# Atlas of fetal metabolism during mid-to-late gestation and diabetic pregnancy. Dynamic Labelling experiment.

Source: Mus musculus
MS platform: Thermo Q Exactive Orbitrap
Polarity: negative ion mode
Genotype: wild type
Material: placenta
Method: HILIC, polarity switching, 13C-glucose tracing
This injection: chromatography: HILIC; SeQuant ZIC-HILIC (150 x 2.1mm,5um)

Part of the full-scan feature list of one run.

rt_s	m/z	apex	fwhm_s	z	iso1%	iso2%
619	206.0458	6.0e4	48	-	-	-
619	262.9526	5.7e4	13	-	-	-
619	197.9567	5.3e4	21	-	-	-
619	340.9296	5.0e4	17	-	-	-
619	444.9025	4.6e4	13	-	-	-
619	137.9898	4.6e4	13	-	-	-
619	114.9830	4.6e4	13	-	-	-
619	332.0298	4.2e4	17	-	-	-
619	687.0482	3.1e4	13	-	-	-
619	199.9528	2.1e4	17	-	-	-
619	358.8784	1.5e4	21	-	-	-
622	205.0343	1.2e5	14	-	-	-
622	989.3178	6.0e4	24	1	36	-
622	99.9244	2.7e4	28	-	-	-
625	351.0558	1.3e5	13	-	-	-
625	216.9178	8.0e4	20	-	-	-
625	258.9911	6.6e4	20	-	-	-
625	224.9054	5.0e4	20	-	-	-
625	238.9000	5.0e4	13	-	-	-
625	318.0935	3.8e4	17	-	-	-
625	286.0030	3.3e4	17	-	-	-
625	236.9100	3.1e4	65	-	-	-
625	204.9979	2.9e4	31	-	-	-
629	244.9516	2.3e5	14	-	-	-
629	226.9408	2.2e5	14	-	-	-
629	194.9356	2.0e5	14	-	-	-
629	322.9289	1.6e5	14	-	-	-
629	156.9350	1.3e5	14	-	-	-
629	308.0472	1.1e5	17	-	-	-
629	254.9109	1.1e5	17	-	-	-
629	158.9332	1.1e5	20	-	-	-
629	148.9631	9.4e4	14	-	-	-
629	98.9629	9.4e4	14	-	-	-
629	348.9015	9.3e4	10	-	-	-
629	218.9433	8.3e4	14	-	-	-
629	270.9248	6.9e4	17	-	-	-
629	298.0229	5.9e4	14	-	-	-
629	226.0381	5.3e4	14	-	-	-
629	134.9146	4.6e4	14	-	-	-
629	546.0740	3.4e4	14	-	-	-
